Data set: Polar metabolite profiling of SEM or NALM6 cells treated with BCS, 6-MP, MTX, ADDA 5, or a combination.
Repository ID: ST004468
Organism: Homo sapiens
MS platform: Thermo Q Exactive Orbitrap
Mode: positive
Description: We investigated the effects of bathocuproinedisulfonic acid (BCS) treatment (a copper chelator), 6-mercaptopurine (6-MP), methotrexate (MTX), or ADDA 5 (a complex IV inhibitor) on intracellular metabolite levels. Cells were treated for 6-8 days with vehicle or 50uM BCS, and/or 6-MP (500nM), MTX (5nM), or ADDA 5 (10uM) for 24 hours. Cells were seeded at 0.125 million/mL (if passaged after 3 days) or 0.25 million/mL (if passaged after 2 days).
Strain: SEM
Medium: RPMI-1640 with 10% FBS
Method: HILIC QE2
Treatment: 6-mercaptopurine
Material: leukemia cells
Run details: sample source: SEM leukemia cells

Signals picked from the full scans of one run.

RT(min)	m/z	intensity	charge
7.56	197.045	6.5e5	-
7.56	169.061	6.0e5	-
7.56	212.103	5.7e5	-
7.56	209.044	4.3e5	-
7.56	183.029	3.8e5	-
7.56	409.117	3.2e5	-
7.56	155.034	2.8e5	-
7.56	113.023	2.7e5	-
7.56	141.018	2.5e5	-
7.56	302.087	2.4e5	-
7.56	333.129	2.2e5	-
7.56	333.092	1.7e5	-
7.58	292.102	1.6e6	1
7.58	184.061	9.9e5	-
7.58	119.049	9.2e5	-
7.58	147.044	7.7e5	-
7.58	118.065	4.1e5	-
7.58	144.096	3.7e5	-
7.58	129.064	3.5e5	-
7.58	377.088	2.0e5	-
7.58	390.119	2.0e5	-
7.58	129.092	2.0e5	-
7.58	365.091	1.8e5	-
7.61	217.082	1.8e6	1
7.61	202.071	9.3e5	-
7.61	201.051	5.5e5	-
7.63	153.066	1.3e6	-
7.63	430.091	1.1e6	1
7.66	167.093	1.6e6	-
7.66	99.075	1.5e6	-
7.66	99.055	1.5e6	-
7.66	153.077	1.2e6	-
7.66	85.040	1.2e6	-
7.66	100.063	1.2e6	-
7.66	111.067	1.0e6	-
7.66	178.109	9.9e5	1
7.66	196.119	8.6e5	-
7.66	124.082	8.4e5	-
7.66	166.109	8.2e5	-
7.66	112.051	7.5e5	-
7.66	100.087	6.7e5	-
7.66	192.124	5.3e5	-
7.66	167.129	3.8e5	-
7.66	99.068	3.7e5	-
7.66	194.140	3.3e5	-
7.66	195.135	2.5e5	-
7.66	155.129	2.4e5	-
7.68	74.060	6.2e5	-
7.68	99.092	5.4e5	-
7.71	153.114	1.6e6	-
7.71	76.039	1.3e6	-
7.71	119.082	1.3e6	-
7.71	87.055	1.0e6	-
7.71	101.035	8.6e5	-
7.71	115.050	7.7e5	-
7.71	180.124	2.5e5	-
7.71	86.073	1.9e5	-
7.71	133.080	1.7e5	-
7.76	150.076	3.6e5	-
7.76	148.097	2.0e5	-
7.76	103.058	1.7e5	-
7.86	99.079	1.8e6	-
7.86	110.071	1.7e6	-
7.86	73.076	1.5e6	-
7.86	163.098	1.5e6	-
7.86	113.071	1.2e6	-
7.86	102.066	1.0e6	-
7.86	117.066	9.4e5	-
7.86	114.066	7.8e5	-
7.86	130.098	7.5e5	-
7.86	115.087	7.5e5	-
7.86	116.082	7.0e5	-
7.86	75.055	6.2e5	-
7.86	89.071	5.8e5	-
7.86	158.093	5.1e5	-
7.86	144.077	4.3e5	-
7.86	95.060	4.3e5	-
7.86	86.060	4.0e5	-
7.86	109.076	3.7e5	-
7.86	144.113	2.9e5	-
7.86	130.061	2.3e5	-
7.86	146.093	2.2e5	-
7.88	222.097	1.7e6	-
7.88	146.118	1.7e6	-
7.88	125.071	1.6e6	-
7.88	156.077	1.5e6	-
7.88	157.061	1.4e6	-
7.88	155.093	1.4e6	-
7.88	141.066	1.4e6	-
7.88	414.005	1.4e6	-
7.88	168.077	1.3e6	-
7.88	231.097	1.3e6	-
7.88	138.066	1.2e6	-
7.88	173.092	1.2e6	-
7.88	203.103	1.2e6	-
7.88	152.082	1.2e6	-
7.88	201.087	1.2e6	-
7.88	170.093	1.2e6	-
7.88	169.109	1.1e6	-
7.88	128.082	1.0e6	-
7.88	155.082	1.0e6	-
7.88	138.103	9.9e5	-
7.88	148.061	9.8e5	-
7.88	143.082	9.6e5	-
7.88	197.104	9.4e5	-
7.88	139.098	9.3e5	-
7.88	164.055	9.3e5	-
7.88	131.082	9.3e5	-
7.88	88.076	9.2e5	-
7.88	193.109	9.1e5	-
7.88	165.114	9.0e5	-
7.88	166.098	9.0e5	-
7.88	137.071	8.9e5	-
7.88	111.055	8.7e5	-
7.88	127.050	8.6e5	-
7.88	184.108	8.4e5	-
7.88	181.109	8.3e5	-
7.88	194.104	8.2e5	-
7.88	213.098	7.9e5	-
7.88	165.077	7.9e5	-
7.88	168.113	7.8e5	-
7.88	182.093	7.7e5	-
7.88	153.066	7.4e5	-
7.88	150.103	7.4e5	-
7.88	141.077	7.4e5	-
7.88	123.067	7.2e5	-
7.88	252.108	7.0e5	-
7.88	124.051	6.9e5	-
7.88	122.081	6.9e5	-
7.88	127.087	6.9e5	-
7.88	209.103	6.9e5	-
7.88	195.088	6.9e5	-
7.88	418.961	6.8e5	-
7.88	183.088	6.7e5	-
7.88	145.100	6.5e5	-
7.88	129.066	6.4e5	-
7.88	190.109	6.3e5	-
7.88	220.119	6.2e5	-
7.88	164.082	6.2e5	-
7.88	161.092	6.2e5	-
7.88	142.061	6.2e5	-
7.88	191.093	6.0e5	-
7.88	139.087	6.0e5	-
7.88	208.119	6.0e5	-
7.88	134.071	6.0e5	-
7.88	215.103	5.9e5	-
7.88	175.098	5.8e5	-
7.88	212.103	5.7e5	-
7.88	221.113	5.7e5	-
7.88	161.082	5.3e5	-
7.88	186.087	5.3e5	-
7.88	211.119	5.2e5	-
7.88	148.087	5.2e5	-
7.88	172.072	5.2e5	-
7.88	176.093	5.1e5	-
7.88	185.103	5.1e5	-
7.88	258.061	5.1e5	-
7.88	236.114	5.0e5	-
7.88	213.087	5.0e5	-
7.88	129.102	4.9e5	-
7.88	126.055	4.9e5	-
7.88	177.114	4.8e5	-
7.88	223.119	4.8e5	-
7.88	292.113	4.8e5	-
7.88	202.109	4.8e5	-
7.88	180.077	4.7e5	-
7.88	195.124	4.7e5	-
7.88	180.088	4.6e5	-
7.88	169.061	4.6e5	-
7.88	194.093	4.6e5	-
7.88	171.088	4.5e5	-
7.88	159.077	4.3e5	-
7.88	261.060	4.3e5	-
7.88	814.933	4.3e5	-
7.88	198.088	4.3e5	-
7.88	200.103	4.3e5	-
7.88	183.077	4.2e5	-
7.88	233.114	4.2e5	-
7.88	135.067	4.2e5	-
7.88	150.066	4.2e5	-
7.88	183.124	4.1e5	-
7.88	177.077	4.1e5	-
7.88	227.114	4.0e5	-
7.88	169.072	4.0e5	-
7.88	182.104	3.9e5	-
7.88	164.093	3.9e5	-
7.88	218.104	3.9e5	-
7.88	225.098	3.9e5	-
7.88	210.099	3.9e5	-
7.88	180.113	3.7e5	-
7.88	139.062	3.7e5	-
7.88	154.061	3.6e5	-
7.88	224.114	3.6e5	-
7.88	127.061	3.6e5	-
7.88	135.055	3.5e5	-
7.88	181.072	3.5e5	-
7.88	207.088	3.5e5	-
7.88	178.098	3.4e5	-
7.88	248.114	3.4e5	-
7.88	147.077	3.2e5	-
